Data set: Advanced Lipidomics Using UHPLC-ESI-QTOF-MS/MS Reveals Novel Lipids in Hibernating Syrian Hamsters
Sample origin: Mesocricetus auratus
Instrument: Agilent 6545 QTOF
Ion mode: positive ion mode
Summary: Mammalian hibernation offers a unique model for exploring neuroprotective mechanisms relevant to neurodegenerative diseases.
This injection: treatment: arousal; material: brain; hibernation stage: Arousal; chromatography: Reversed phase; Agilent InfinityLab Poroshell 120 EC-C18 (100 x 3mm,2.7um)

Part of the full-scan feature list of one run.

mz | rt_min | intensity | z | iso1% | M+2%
163.039 | 0.39 | 5.4e2 | - | - | -
155.975 | 0.40 | 8.4e2 | - | - | -
325.229 | 0.40 | 5.1e2 | - | - | -
252.159 | 0.65 | 7.1e2 | - | - | -
401.347 | 0.67 | 5.6e2 | - | - | -
429.290 | 0.69 | 1.9e3 | - | - | -
443.305 | 0.69 | 1.7e3 | - | - | -
409.321 | 0.69 | 1.6e3 | - | - | -
457.321 | 0.69 | 1.3e3 | - | - | -
395.304 | 0.69 | 1.3e3 | - | - | -
343.053 | 0.70 | 2.6e3 | - | - | -
324.058 | 0.70 | 2.2e3 | - | - | -
184.073 | 0.70 | 1.9e3 | - | - | -
101.071 | 0.72 | 2.7e3 | - | - | -
144.065 | 0.72 | 2.5e3 | - | - | -
358.207 | 0.72 | 2.0e3 | - | - | -
139.050 | 0.72 | 1.4e3 | - | - | -
402.232 | 0.72 | 1.4e3 | - | - | -
204.087 | 0.72 | 1.3e3 | - | - | -
282.118 | 0.72 | 1.3e3 | - | - | -
152.071 | 0.72 | 1.2e3 | - | - | -
243.027 | 0.72 | 1.0e3 | - | - | -
203.107 | 0.72 | 7.9e2 | - | - | -
128.071 | 0.72 | 7.6e2 | - | - | -
311.184 | 0.72 | 5.9e2 | - | - | -
170.118 | 0.72 | 5.0e2 | - | - | -
204.123 | 0.74 | 4.7e3 | - | - | -
291.070 | 0.74 | 4.5e3 | - | - | -
696.437 | 0.74 | 3.6e3 | - | - | -
192.124 | 0.74 | 3.3e3 | - | - | -
103.039 | 0.74 | 3.3e3 | - | - | -
262.164 | 0.74 | 3.1e3 | - | - | -
176.139 | 0.74 | 3.0e3 | - | - | -
115.050 | 0.74 | 3.0e3 | - | - | -
241.154 | 0.74 | 2.4e3 | - | - | -
365.105 | 0.74 | 2.2e3 | - | - | -
327.141 | 0.74 | 2.0e3 | - | - | -
231.170 | 0.74 | 2.0e3 | - | - | -
740.463 | 0.74 | 1.9e3 | - | - | -
112.051 | 0.74 | 1.6e3 | - | - | -
214.006 | 0.74 | 1.5e3 | - | - | -
229.155 | 0.74 | 1.3e3 | - | - | -
184.095 | 0.74 | 9.8e2 | - | - | -
183.111 | 0.74 | 8.4e2 | - | - | -
277.178 | 0.74 | 5.2e2 | - | - | -
169.059 | 0.75 | 4.0e3 | - | - | -
112.896 | 0.75 | 3.6e3 | - | - | -
120.102 | 0.75 | 3.6e3 | - | - | -
104.992 | 0.75 | 3.1e3 | - | - | -
178.009 | 0.75 | 3.0e3 | - | - | -
349.183 | 0.75 | 2.9e3 | - | - | -
371.228 | 0.75 | 2.8e3 | - | - | -
140.068 | 0.75 | 2.7e3 | - | - | -
305.157 | 0.75 | 2.5e3 | - | - | -
296.067 | 0.75 | 2.1e3 | - | - | -
199.990 | 0.75 | 2.1e3 | - | - | -
415.253 | 0.75 | 1.9e3 | - | - | -
229.979 | 0.75 | 1.8e3 | - | - | -
193.983 | 0.75 | 1.6e3 | - | - | -
393.210 | 0.75 | 1.5e3 | - | - | -
246.182 | 0.75 | 1.4e3 | - | - | -
206.138 | 0.75 | 1.1e3 | - | - | -
282.048 | 0.75 | 1.0e3 | - | - | -
577.371 | 0.75 | 6.0e2 | - | - | -
155.117 | 0.75 | 5.9e2 | - | - | -
212.958 | 0.77 | 4.5e3 | - | - | -
327.201 | 0.77 | 4.4e3 | 1 | 19 | -
152.022 | 0.77 | 3.9e3 | - | - | -
200.068 | 0.77 | 3.6e3 | - | - | -
159.028 | 0.77 | 3.5e3 | - | - | -
300.946 | 0.77 | 2.7e3 | - | - | -
367.157 | 0.77 | 2.5e3 | - | - | -
108.946 | 0.77 | 2.4e3 | - | - | -
215.964 | 0.77 | 2.0e3 | - | - | -
261.131 | 0.77 | 1.6e3 | - | - | -
260.932 | 0.77 | 1.6e3 | - | - | -
218.943 | 0.77 | 1.6e3 | - | - | -
491.299 | 0.77 | 1.5e3 | - | - | -
110.035 | 0.77 | 1.3e3 | - | - | -
503.334 | 0.77 | 1.2e3 | - | - | -
463.267 | 0.77 | 8.9e2 | - | - | -
459.309 | 0.77 | 8.5e2 | - | - | -
485.287 | 0.77 | 6.4e2 | - | - | -
489.317 | 0.77 | 6.3e2 | - | - | -
405.225 | 0.77 | 6.3e2 | - | - | -
188.069 | 0.79 | 3.2e3 | - | - | -
233.079 | 0.79 | 2.2e3 | - | - | -
119.035 | 0.79 | 1.4e3 | - | - | -
217.104 | 0.79 | 1.3e3 | - | - | -
476.986 | 0.79 | 1.3e3 | - | - | -
239.084 | 0.79 | 1.3e3 | - | - | -
247.913 | 0.79 | 1.1e3 | - | - | -
138.913 | 0.79 | 1.0e3 | - | - | -
268.104 | 0.79 | 1.0e3 | - | - | -
176.066 | 0.79 | 8.8e2 | - | - | -
378.215 | 0.79 | 8.1e2 | - | - | -
209.957 | 0.79 | 6.9e2 | - | - | -
166.054 | 0.79 | 6.7e2 | - | - | -
106.050 | 0.79 | 6.6e2 | - | - | -
202.180 | 0.80 | 3.3e3 | - | - | -
